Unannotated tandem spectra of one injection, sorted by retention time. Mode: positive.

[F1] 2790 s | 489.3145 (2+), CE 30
m/z 80.0550: 12 | 86.6474: 12 | 89.0607: 100 | 91.5909: 29 | 133.0862: 91 | 149.1185: 11 | 177.1120: 49 | 203.8647: 11 | 311.7333: 12 | 499.4655: 12

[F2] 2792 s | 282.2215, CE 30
m/z 76.0231: 3 | 90.9771: 4 | 112.8963: 5 | 147.8230: 4 | 179.0025: 4 | 223.0639: 6 | 225.0426: 4 | 229.7340: 4 | 282.2219: 100

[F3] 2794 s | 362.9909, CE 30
m/z 59.0059: 34 | 100.1115: 34 | 124.9204: 37 | 156.9388: 41 | 251.0478: 69 | 253.8659: 100

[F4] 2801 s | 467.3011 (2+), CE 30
m/z 73.0290: 13 | 87.0447: 18 | 89.0605: 100 | 91.5913: 41 | 102.0683: 10 | 124.0814: 11 | 133.0864: 99 | 149.1176: 11 | 177.1120: 34 | 920.3530: 9

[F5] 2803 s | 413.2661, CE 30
m/z 179.0963: 8 | 183.9125: 8 | 186.9360: 8 | 208.9563: 14 | 210.9722: 11 | 226.9671: 29 | 251.0035: 79 | 269.0143: 100 | 311.0609: 82 | 413.2652: 16

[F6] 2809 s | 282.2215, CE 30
m/z 51.6419: 3 | 75.2792: 4 | 81.0710: 5 | 91.5911: 9 | 91.5958: 6 | 96.1602: 4 | 109.2720: 5 | 190.6103: 5 | 225.0437: 5 | 282.2222: 100

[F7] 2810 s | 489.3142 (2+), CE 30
m/z 89.0606: 100 | 91.5932: 48 | 112.8960: 14 | 124.0806: 16 | 133.0863: 94 | 177.1130: 31 | 221.1381: 19 | 327.2531: 20 | 546.9401: 15 | 764.3238: 13

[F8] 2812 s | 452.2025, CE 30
m/z 54.0765: 23 | 57.0344: 43 | 75.0449: 56 | 75.9957: 26 | 93.0556: 100 | 106.0654: 24 | 112.8958: 23 | 132.0448: 37 | 150.0554: 27 | 432.6639: 24

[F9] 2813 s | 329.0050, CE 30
m/z 98.9848: 100 | 159.0417: 16 | 174.9925: 11 | 176.9896: 6 | 184.9703: 22 | 189.7869: 2 | 227.0173: 6 | 301.2006: 3

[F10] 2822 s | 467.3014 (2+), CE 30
m/z 73.0292: 9 | 87.0448: 10 | 89.0607: 100 | 91.5906: 12 | 91.5960: 14 | 102.0686: 13 | 133.0864: 80 | 177.1125: 29 | 735.7916: 9 | 927.8756: 9

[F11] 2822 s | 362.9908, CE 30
m/z 111.1172: 53 | 119.0523: 34 | 119.0612: 36 | 150.9225: 41 | 251.0486: 49 | 253.8654: 100 | 265.1548: 37 | 295.3189: 39

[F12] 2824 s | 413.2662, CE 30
m/z 183.9131: 12 | 186.9362: 7 | 208.9562: 9 | 226.9681: 31 | 251.0031: 84 | 269.0144: 100 | 287.0240: 14 | 311.0613: 73 | 387.7580: 7 | 413.2669: 11

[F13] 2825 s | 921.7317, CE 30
m/z 110.9824: 90 | 294.9558: 97 | 818.1352: 91 | 875.4534: 100

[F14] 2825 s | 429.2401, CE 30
m/z 52.9804: 23 | 54.0781: 27 | 70.8835: 29 | 230.2208: 33 | 233.0041: 41 | 327.0782: 100 | 328.0865: 44 | 402.0073: 40 | 410.4792: 41

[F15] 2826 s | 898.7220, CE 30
m/z 85.7882: 12 | 91.5921: 100 | 113.1844: 14 | 132.7540: 11 | 142.1006: 16 | 223.2047: 13 | 287.3455: 13 | 333.4319: 13

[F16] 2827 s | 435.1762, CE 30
m/z 57.0343: 43 | 62.0284: 19 | 75.0449: 72 | 93.0554: 100 | 122.8326: 20 | 132.0449: 42 | 146.9314: 19 | 158.8468: 18 | 194.9422: 18

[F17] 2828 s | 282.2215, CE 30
m/z 112.8962: 5 | 115.1312: 4 | 125.0965: 5 | 223.0653: 8 | 225.0434: 6 | 282.2222: 100

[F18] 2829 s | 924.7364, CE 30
m/z 224.1886: 85 | 285.2609: 74 | 534.0067: 79 | 893.1803: 100

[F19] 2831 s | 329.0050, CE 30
m/z 98.9849: 100 | 159.0424: 15 | 174.9931: 9 | 176.9897: 4 | 184.9706: 15 | 227.0170: 8

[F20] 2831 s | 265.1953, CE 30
m/z 59.0501: 17 | 84.9605: 100 | 97.0084: 71 | 127.0734: 22 | 139.0552: 23 | 139.0728: 24 | 145.0177: 31 | 149.0239: 18 | 163.0284: 67 | 205.0748: 29

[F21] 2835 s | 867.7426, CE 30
m/z 81.0704: 58 | 100.0028: 59 | 151.1100: 55 | 373.6714: 62 | 867.7371: 100

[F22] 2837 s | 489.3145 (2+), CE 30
m/z 87.0448: 20 | 87.2576: 12 | 89.0606: 100 | 91.5954: 38 | 107.0708: 13 | 133.0866: 98 | 149.1179: 14 | 177.1121: 30 | 293.5971: 13 | 706.3526: 13

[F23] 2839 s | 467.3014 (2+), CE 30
m/z 73.0292: 10 | 87.0446: 13 | 89.0605: 100 | 102.0683: 15 | 124.0814: 9 | 133.0863: 89 | 149.1178: 14 | 177.1122: 30 | 221.1382: 10 | 293.2340: 9

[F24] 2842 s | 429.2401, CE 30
m/z 53.0797: 25 | 69.1629: 29 | 76.5399: 27 | 91.5917: 69 | 132.7665: 35 | 191.4228: 31 | 327.0788: 100

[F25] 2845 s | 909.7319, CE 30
m/z 279.3463: 75 | 283.8412: 72 | 380.8708: 100 | 438.3973: 74 | 640.3159: 88 | 675.6031: 80 | 774.2915: 87 | 868.8901: 83

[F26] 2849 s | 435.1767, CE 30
m/z 75.0449: 72 | 93.0552: 100 | 132.0444: 73 | 172.8657: 35 | 380.4253: 31

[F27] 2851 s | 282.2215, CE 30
m/z 112.8960: 8 | 128.0843: 5 | 172.9817: 4 | 184.9704: 4 | 198.0281: 5 | 225.0439: 6 | 282.2222: 100

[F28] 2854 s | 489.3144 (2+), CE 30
m/z 87.0447: 22 | 89.0604: 100 | 91.5919: 69 | 133.0859: 81 | 149.1177: 19 | 177.1122: 27 | 214.6443: 19 | 279.5203: 18 | 327.2626: 22 | 954.2153: 25

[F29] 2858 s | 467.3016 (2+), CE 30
m/z 73.0291: 10 | 80.0552: 10 | 87.0447: 17 | 89.0606: 100 | 91.5913: 23 | 102.0682: 10 | 133.0863: 73 | 134.0898: 10 | 149.1179: 13 | 177.1129: 16

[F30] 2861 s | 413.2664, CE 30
m/z 139.9150: 5 | 186.9365: 8 | 201.9226: 6 | 208.9569: 11 | 210.9727: 8 | 226.9677: 24 | 251.0029: 67 | 269.0143: 100 | 287.0250: 13 | 311.0605: 61

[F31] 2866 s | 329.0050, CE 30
m/z 98.9848: 100 | 159.0419: 16 | 174.9927: 9 | 176.9900: 3 | 184.9699: 18 | 227.0172: 9 | 269.0629: 4 | 322.2377: 2

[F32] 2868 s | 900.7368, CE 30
m/z 86.6501: 49 | 91.5954: 100 | 130.8130: 58 | 157.5219: 47

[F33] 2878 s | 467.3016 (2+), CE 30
m/z 73.0290: 9 | 87.0449: 17 | 89.0606: 100 | 91.5913: 11 | 107.0710: 11 | 133.0864: 86 | 149.1168: 9 | 177.1126: 27 | 221.1378: 9 | 334.4290: 9

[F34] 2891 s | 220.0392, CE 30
m/z 59.0499: 36 | 87.0448: 74 | 89.0604: 36 | 103.0395: 89 | 118.9430: 69 | 135.9458: 70 | 136.9538: 49 | 161.1332: 40 | 203.1432: 53 | 205.1592: 100

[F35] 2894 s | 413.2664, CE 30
m/z 186.9356: 7 | 201.9231: 6 | 208.9581: 8 | 210.9713: 9 | 226.9672: 22 | 243.9695: 6 | 251.0035: 69 | 269.0140: 100 | 311.0609: 60 | 371.1181: 6

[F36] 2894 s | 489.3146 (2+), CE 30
m/z 88.0136: 17 | 89.0607: 100 | 91.5913: 61 | 133.0864: 97 | 177.1120: 32 | 296.2895: 16 | 327.2558: 24 | 607.8345: 18 | 631.2942: 18 | 935.1067: 19

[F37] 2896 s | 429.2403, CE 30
m/z 171.1032: 38 | 327.0792: 100 | 371.3108: 36 | 403.8145: 43

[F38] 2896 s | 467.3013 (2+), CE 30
m/z 87.0446: 18 | 89.0605: 100 | 90.0634: 14 | 91.5937: 40 | 133.0863: 87 | 149.1175: 20 | 155.0993: 13 | 177.1127: 39 | 355.7378: 13 | 398.4488: 12

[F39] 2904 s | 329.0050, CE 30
m/z 98.9848: 100 | 159.0420: 13 | 174.9923: 9 | 176.9894: 2 | 184.9696: 21 | 227.0174: 8

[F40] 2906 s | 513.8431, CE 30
m/z 52.6845: 36 | 53.7897: 31 | 55.2748: 33 | 57.2199: 31 | 64.5166: 33 | 75.0939: 36 | 86.8883: 36 | 91.5956: 100 | 99.6276: 36 | 336.8029: 66

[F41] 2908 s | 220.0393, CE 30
m/z 57.0707: 38 | 90.9774: 57 | 103.0396: 64 | 118.9430: 35 | 123.0807: 40 | 136.9533: 53 | 174.0292: 31 | 175.1491: 34 | 203.1431: 53 | 205.1595: 100

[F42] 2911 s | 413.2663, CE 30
m/z 201.9236: 9 | 208.9561: 11 | 210.9722: 6 | 225.9604: 6 | 226.9671: 33 | 251.0031: 74 | 253.0207: 5 | 269.0139: 100 | 311.0605: 70 | 329.0729: 6

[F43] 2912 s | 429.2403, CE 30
m/z 65.8951: 33 | 80.9661: 36 | 100.9819: 50 | 284.3142: 47 | 327.0777: 100 | 331.9236: 48

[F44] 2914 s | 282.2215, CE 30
m/z 57.9262: 4 | 69.0707: 4 | 97.1006: 5 | 151.0296: 6 | 225.0436: 11 | 282.2219: 100

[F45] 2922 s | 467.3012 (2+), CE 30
m/z 73.0293: 11 | 89.0606: 100 | 91.5955: 25 | 102.8880: 11 | 133.0864: 80 | 177.1128: 30 | 217.9130: 13 | 426.2270: 10 | 463.0931: 12 | 777.4870: 13

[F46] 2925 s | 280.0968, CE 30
m/z 118.9431: 10 | 135.9457: 31 | 149.0237: 100 | 150.0270: 16 | 153.9564: 21 | 160.9898: 14 | 177.9925: 12 | 179.0004: 18 | 209.0814: 14 | 221.0473: 13

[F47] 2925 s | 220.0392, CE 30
m/z 53.8965: 31 | 87.0450: 47 | 90.9775: 44 | 95.0867: 39 | 103.0398: 55 | 136.9535: 44 | 179.0009: 55 | 196.8826: 39 | 203.1435: 53 | 205.1598: 100

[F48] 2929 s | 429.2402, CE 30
m/z 138.8855: 37 | 167.1531: 34 | 218.8540: 33 | 327.0795: 100 | 342.3772: 38

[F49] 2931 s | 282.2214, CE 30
m/z 86.8809: 4 | 109.1014: 4 | 119.1368: 4 | 121.9264: 4 | 123.1165: 5 | 134.0959: 5 | 208.9288: 4 | 223.0653: 5 | 225.0443: 5 | 282.2218: 100

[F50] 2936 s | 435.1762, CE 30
m/z 50.9176: 27 | 57.0343: 56 | 66.9487: 34 | 75.0448: 61 | 80.9673: 30 | 93.0553: 100 | 132.0448: 74 | 145.9534: 36 | 150.1189: 38

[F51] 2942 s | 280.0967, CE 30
m/z 118.9431: 10 | 135.9458: 32 | 149.0237: 100 | 150.0272: 16 | 153.9563: 18 | 160.9898: 11 | 177.9923: 9 | 179.0006: 15 | 209.0812: 12 | 221.0475: 13

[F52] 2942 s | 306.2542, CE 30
m/z 55.0550: 3 | 69.0708: 42 | 70.0740: 18 | 71.0499: 3 | 73.0654: 2 | 111.1175: 100 | 112.1207: 88 | 113.1242: 7 | 199.1698: 4 | 200.1731: 9

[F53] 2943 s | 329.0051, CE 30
m/z 98.9848: 100 | 159.0417: 15 | 174.9927: 6 | 176.9901: 6 | 184.9697: 17 | 227.0167: 7

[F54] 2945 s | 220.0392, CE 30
m/z 118.9428: 59 | 119.0857: 47 | 136.9542: 47 | 177.9580: 38 | 191.1740: 35 | 199.9834: 34 | 203.1439: 57 | 205.1595: 100

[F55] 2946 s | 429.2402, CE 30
m/z 62.0806: 32 | 73.0396: 35 | 222.1329: 37 | 292.2764: 40 | 327.0783: 100

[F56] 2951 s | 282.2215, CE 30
m/z 57.0706: 4 | 64.9228: 3 | 83.0861: 4 | 108.9728: 4 | 112.8966: 6 | 180.0178: 6 | 223.0624: 6 | 225.0439: 6 | 241.0239: 4 | 282.2221: 100

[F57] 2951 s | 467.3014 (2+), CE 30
m/z 89.0607: 100 | 91.5920: 37 | 124.0811: 15 | 133.0862: 86 | 149.1173: 18 | 177.1124: 37 | 185.2629: 12 | 320.6046: 12 | 519.4499: 12 | 674.0539: 15

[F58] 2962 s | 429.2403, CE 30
m/z 78.9895: 45 | 81.5253: 47 | 83.1816: 42 | 85.5862: 42 | 91.5921: 100 | 103.3730: 45 | 110.5984: 50 | 177.4956: 42 | 287.2078: 44 | 327.0786: 94

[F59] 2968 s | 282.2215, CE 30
m/z 69.0709: 5 | 112.8960: 6 | 125.0963: 6 | 133.0883: 4 | 135.9439: 5 | 178.8705: 5 | 179.0000: 5 | 196.0044: 5 | 225.0438: 8 | 282.2221: 100

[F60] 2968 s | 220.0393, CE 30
m/z 87.0448: 49 | 101.0603: 58 | 103.0396: 46 | 115.0757: 39 | 118.9434: 40 | 135.9458: 48 | 136.9534: 80 | 153.9563: 40 | 178.9985: 40 | 205.1588: 100

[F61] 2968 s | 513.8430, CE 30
m/z 52.4874: 43 | 59.0300: 42 | 73.2922: 46 | 78.3701: 52 | 91.5912: 100 | 91.5961: 61 | 97.2095: 50 | 115.0081: 50 | 139.0806: 46 | 157.3011: 45

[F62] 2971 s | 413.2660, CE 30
m/z 168.9262: 6 | 186.9353: 9 | 208.9567: 11 | 210.9729: 7 | 226.9678: 26 | 251.0034: 74 | 253.0178: 10 | 269.0140: 100 | 311.0609: 68 | 413.2686: 9

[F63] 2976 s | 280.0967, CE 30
m/z 118.9432: 10 | 135.9456: 30 | 149.0237: 100 | 150.0271: 17 | 153.9563: 21 | 160.9899: 13 | 177.9925: 13 | 179.0005: 19 | 209.0810: 13 | 221.0475: 12

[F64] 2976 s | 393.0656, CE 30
m/z 57.0709: 12 | 71.0864: 20 | 149.0236: 100 | 150.0270: 54 | 151.0290: 6 | 167.0341: 10 | 191.0707: 7 | 209.0810: 10 | 210.0843: 7 | 266.9262: 8

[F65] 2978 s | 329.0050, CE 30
m/z 91.0983: 2 | 98.9848: 100 | 159.0419: 19 | 160.1705: 2 | 174.9932: 9 | 176.9888: 4 | 184.9694: 18 | 227.0165: 7

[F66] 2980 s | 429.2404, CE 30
m/z 51.0549: 27 | 153.8581: 31 | 327.0783: 100 | 383.2569: 31

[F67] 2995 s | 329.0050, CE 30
m/z 98.9847: 100 | 116.9948: 2 | 159.0423: 18 | 174.9922: 11 | 176.9897: 5 | 184.9698: 17 | 227.0162: 10

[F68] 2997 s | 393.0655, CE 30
m/z 57.0708: 16 | 71.0863: 22 | 72.0895: 7 | 149.0236: 100 | 150.0270: 49 | 151.0291: 6 | 167.0344: 8 | 191.0704: 7 | 209.0810: 12 | 210.0845: 7

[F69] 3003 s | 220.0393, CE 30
m/z 87.0447: 74 | 115.0754: 42 | 118.9437: 46 | 135.9446: 100 | 136.9539: 55 | 141.0919: 53 | 153.9564: 47 | 175.1478: 44 | 178.9998: 71 | 205.1597: 72

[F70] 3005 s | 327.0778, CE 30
m/z 98.9848: 100 | 112.8964: 3 | 122.9252: 2 | 159.0420: 13 | 174.9929: 12 | 235.0507: 3 | 327.0779: 10

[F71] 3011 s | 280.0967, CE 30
m/z 118.9434: 9 | 135.9457: 30 | 149.0237: 100 | 150.0269: 16 | 153.9563: 23 | 160.9898: 12 | 177.9925: 9 | 179.0004: 21 | 209.0815: 10 | 221.0474: 15

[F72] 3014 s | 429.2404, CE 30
m/z 62.0590: 49 | 97.0383: 44 | 272.9424: 55 | 311.2910: 51 | 327.0787: 100

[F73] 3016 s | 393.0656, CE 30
m/z 57.0708: 14 | 71.0864: 18 | 149.0237: 100 | 150.0271: 50 | 151.0291: 7 | 167.0346: 11 | 168.0382: 6 | 191.0699: 8 | 209.0814: 12 | 210.0845: 9

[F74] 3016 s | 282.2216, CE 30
m/z 50.0207: 3 | 74.0883: 5 | 80.0970: 4 | 112.8968: 5 | 150.0270: 5 | 160.0779: 4 | 220.2145: 4 | 223.0643: 6 | 225.0433: 7 | 282.2219: 100

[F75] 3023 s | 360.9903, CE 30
m/z 51.0751: 39 | 55.0275: 37 | 106.1467: 48 | 167.1307: 62 | 175.1900: 51 | 278.9268: 84 | 296.9377: 100 | 333.0165: 55 | 338.9835: 92

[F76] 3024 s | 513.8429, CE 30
m/z 270.8626: 99 | 288.0324: 77 | 318.7935: 97 | 470.4385: 100

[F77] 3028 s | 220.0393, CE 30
m/z 59.0501: 35 | 71.0499: 31 | 95.0860: 38 | 99.0443: 31 | 103.0395: 58 | 111.0188: 32 | 123.0813: 39 | 153.9566: 35 | 179.0000: 48 | 205.1591: 100

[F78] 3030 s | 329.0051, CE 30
m/z 98.9848: 100 | 159.0419: 15 | 174.9924: 9 | 176.9894: 3 | 184.9698: 15 | 218.2634: 2 | 227.0162: 6

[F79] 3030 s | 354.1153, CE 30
m/z 57.1236: 29 | 58.6264: 29 | 67.1095: 30 | 91.5919: 100 | 91.5974: 32 | 115.6883: 33 | 153.7547: 40 | 200.1476: 40 | 268.5473: 36 | 269.0125: 37

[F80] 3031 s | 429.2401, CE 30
m/z 115.9188: 25 | 278.7943: 26 | 311.2917: 27 | 325.1543: 29 | 327.0794: 100

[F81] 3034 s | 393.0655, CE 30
m/z 57.0708: 16 | 71.0864: 18 | 149.0237: 100 | 150.0271: 57 | 151.0289: 8 | 167.0343: 10 | 191.0705: 10 | 209.0813: 11 | 248.9152: 7 | 266.9248: 9

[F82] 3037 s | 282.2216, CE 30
m/z 64.0454: 3 | 83.0861: 3 | 95.0862: 3 | 109.1016: 4 | 134.0969: 4 | 223.0636: 8 | 225.0433: 8 | 240.0977: 3 | 282.2216: 100

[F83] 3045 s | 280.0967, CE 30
m/z 118.9430: 13 | 135.9457: 38 | 149.0237: 100 | 150.0269: 20 | 153.9563: 28 | 160.9900: 14 | 177.9928: 13 | 179.0006: 22 | 209.0815: 12 | 221.0470: 18

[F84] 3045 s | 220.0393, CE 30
m/z 53.9723: 22 | 57.0707: 25 | 95.0862: 36 | 99.0450: 28 | 103.0399: 48 | 135.9458: 38 | 136.9541: 67 | 175.1489: 38 | 178.9997: 38 | 205.1595: 100

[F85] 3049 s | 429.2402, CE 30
m/z 104.8561: 29 | 220.9411: 33 | 223.1995: 32 | 327.0785: 100 | 416.6764: 34

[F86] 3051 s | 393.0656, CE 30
m/z 57.0708: 12 | 71.0863: 17 | 149.0236: 100 | 150.0270: 53 | 151.0289: 8 | 167.0345: 9 | 191.0705: 6 | 209.0811: 13 | 248.9151: 10 | 266.9249: 7

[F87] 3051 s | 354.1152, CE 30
m/z 64.9876: 49 | 115.9178: 55 | 226.9674: 76 | 269.0162: 100

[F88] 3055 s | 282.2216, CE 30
m/z 57.0709: 3 | 69.0706: 5 | 73.9515: 4 | 97.1022: 4 | 100.0564: 4 | 135.1173: 4 | 135.9455: 6 | 223.0651: 5 | 225.0439: 8 | 282.2216: 100

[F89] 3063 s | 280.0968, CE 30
m/z 118.9431: 10 | 135.9457: 35 | 149.0236: 100 | 150.0272: 18 | 153.9563: 26 | 160.9900: 16 | 177.9927: 13 | 179.0004: 20 | 209.0811: 12 | 221.0474: 18

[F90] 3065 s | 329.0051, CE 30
m/z 98.9848: 100 | 159.0419: 14 | 174.9925: 8 | 176.9897: 3 | 184.9695: 14 | 227.0163: 8

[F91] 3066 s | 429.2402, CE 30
m/z 55.1231: 23 | 58.9905: 24 | 63.1201: 25 | 78.8633: 26 | 81.4643: 25 | 91.4320: 28 | 91.5939: 91 | 126.4734: 26 | 287.3682: 29 | 327.0770: 100

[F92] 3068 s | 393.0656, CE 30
m/z 57.0708: 15 | 71.0864: 16 | 149.0237: 100 | 150.0270: 59 | 151.0288: 8 | 167.0340: 12 | 191.0702: 10 | 209.0813: 11 | 248.9147: 8 | 266.9252: 10

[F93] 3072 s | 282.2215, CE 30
m/z 56.0181: 3 | 81.0704: 3 | 88.9528: 3 | 135.9460: 4 | 136.9527: 3 | 163.1484: 3 | 223.0646: 4 | 225.0433: 6 | 264.7836: 4 | 282.2220: 100

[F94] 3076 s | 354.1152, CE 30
m/z 112.0390: 55 | 157.1013: 50 | 179.9098: 48 | 226.9676: 100 | 270.8408: 65 | 330.2896: 51

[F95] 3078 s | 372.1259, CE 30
m/z 91.0584: 21 | 129.0555: 23 | 184.9702: 88 | 184.9851: 20 | 208.9563: 41 | 226.9669: 100 | 227.0162: 31 | 228.2102: 19 | 269.0147: 48 | 358.3674: 20

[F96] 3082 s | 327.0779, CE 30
m/z 98.9848: 100 | 122.9243: 2 | 159.0419: 15 | 174.9923: 11 | 182.0238: 2 | 327.0789: 9

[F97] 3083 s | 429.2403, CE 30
m/z 55.4130: 23 | 91.5910: 44 | 91.5957: 28 | 123.4182: 27 | 124.8187: 27 | 137.5634: 27 | 181.7751: 28 | 207.8728: 29 | 327.0793: 100 | 328.0809: 32

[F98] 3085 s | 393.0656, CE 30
m/z 57.0708: 14 | 71.0864: 18 | 149.0237: 100 | 150.0270: 52 | 167.0343: 12 | 191.0709: 7 | 192.0737: 7 | 209.0811: 11 | 248.9139: 8 | 266.9253: 9

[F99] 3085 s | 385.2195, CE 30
m/z 56.8889: 4 | 116.1469: 6 | 156.9743: 11 | 174.9853: 100 | 175.9841: 8 | 217.0331: 55 | 259.0791: 17 | 301.1286: 10 | 327.0778: 21

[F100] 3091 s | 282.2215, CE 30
m/z 73.0657: 4 | 81.0702: 4 | 81.8893: 4 | 95.0858: 5 | 116.0981: 4 | 144.9711: 4 | 149.0234: 5 | 223.0646: 7 | 225.0433: 7 | 282.2221: 100

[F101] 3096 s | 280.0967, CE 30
m/z 135.9457: 34 | 149.0236: 100 | 150.0269: 20 | 153.9563: 22 | 160.9899: 14 | 177.9925: 16 | 179.0005: 18 | 196.0033: 11 | 209.0811: 12 | 221.0474: 18

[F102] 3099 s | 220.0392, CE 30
m/z 87.0447: 40 | 95.0862: 57 | 103.0396: 62 | 118.9428: 72 | 123.0808: 49 | 135.9456: 74 | 136.9536: 85 | 163.1120: 47 | 203.1435: 60 | 205.1596: 100

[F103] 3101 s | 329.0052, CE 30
m/z 98.9848: 100 | 159.0421: 18 | 174.9922: 10 | 176.9897: 5 | 184.9695: 16 | 227.0170: 6

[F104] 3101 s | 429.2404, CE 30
m/z 50.0524: 26 | 100.8811: 31 | 152.0605: 30 | 327.0790: 100

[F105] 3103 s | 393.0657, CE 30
m/z 57.0708: 13 | 71.0864: 18 | 149.0238: 100 | 150.0271: 54 | 151.0287: 10 | 167.0342: 10 | 191.0705: 10 | 209.0811: 11 | 248.9144: 9 | 266.9252: 10

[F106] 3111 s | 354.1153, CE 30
m/z 59.6232: 40 | 60.2392: 46 | 61.7330: 43 | 77.7972: 49 | 91.5922: 100 | 108.5756: 45 | 125.7141: 57 | 226.9650: 65 | 229.7987: 50 | 269.0134: 84

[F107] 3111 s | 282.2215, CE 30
m/z 69.0705: 4 | 101.9501: 4 | 109.9770: 4 | 177.9955: 4 | 223.0655: 6 | 225.0439: 6 | 227.9099: 4 | 238.9262: 4 | 277.1257: 4 | 282.2220: 100

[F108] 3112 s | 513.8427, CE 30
m/z 60.0541: 76 | 60.0771: 76 | 134.0232: 96 | 153.0451: 90 | 318.7936: 100 | 462.0585: 100

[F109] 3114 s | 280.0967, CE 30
m/z 135.9457: 37 | 149.0237: 100 | 150.0271: 20 | 153.9563: 26 | 160.9897: 15 | 177.9927: 16 | 179.0005: 25 | 196.0036: 11 | 209.0811: 13 | 221.0473: 20

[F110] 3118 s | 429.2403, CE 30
m/z 60.9465: 25 | 209.1329: 30 | 327.0785: 100 | 391.0934: 33

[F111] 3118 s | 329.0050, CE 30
m/z 98.9848: 100 | 116.9952: 4 | 159.0422: 15 | 174.9929: 11 | 176.9892: 4 | 184.9698: 17 | 219.0949: 2 | 227.0161: 8 | 282.2795: 2

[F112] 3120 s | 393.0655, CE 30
m/z 57.0707: 12 | 71.0864: 18 | 149.0237: 100 | 150.0271: 59 | 151.0281: 9 | 167.0347: 11 | 191.0701: 9 | 209.0820: 8 | 210.0848: 8 | 266.9251: 10

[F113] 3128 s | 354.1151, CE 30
m/z 72.9738: 52 | 77.0608: 53 | 206.0050: 56 | 226.9673: 100 | 300.8932: 58 | 311.0645: 76 | 312.8843: 85

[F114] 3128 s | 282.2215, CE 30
m/z 103.1002: 4 | 109.1019: 4 | 114.0125: 4 | 135.9464: 4 | 139.9132: 4 | 180.0045: 6 | 225.0433: 7 | 239.0962: 5 | 267.9446: 4 | 282.2217: 100

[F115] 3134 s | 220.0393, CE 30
m/z 59.0502: 39 | 87.0448: 44 | 99.0449: 44 | 103.0394: 72 | 113.0601: 48 | 118.9434: 100 | 135.9460: 53 | 136.9537: 59 | 159.1169: 42 | 205.1600: 99

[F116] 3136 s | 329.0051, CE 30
m/z 81.9994: 2 | 98.9847: 100 | 147.0477: 2 | 159.0422: 16 | 174.9927: 12 | 176.9897: 6 | 184.9697: 18 | 227.0173: 6

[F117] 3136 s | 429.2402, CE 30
m/z 78.9019: 30 | 162.9698: 36 | 175.9197: 37 | 238.1720: 37 | 327.0779: 100 | 342.0707: 33 | 392.3065: 37

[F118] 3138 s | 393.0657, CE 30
m/z 57.0709: 14 | 71.0865: 17 | 149.0237: 100 | 150.0271: 54 | 151.0293: 8 | 167.0345: 11 | 191.0707: 11 | 209.0813: 13 | 248.9146: 10 | 266.9254: 12

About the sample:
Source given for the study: Reticulitermes speratus
Acquired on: Q Exactive
Run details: tissue: Worker midgut content; isolate: WMC_MT548; organism: Reticulitermes speratus
Repository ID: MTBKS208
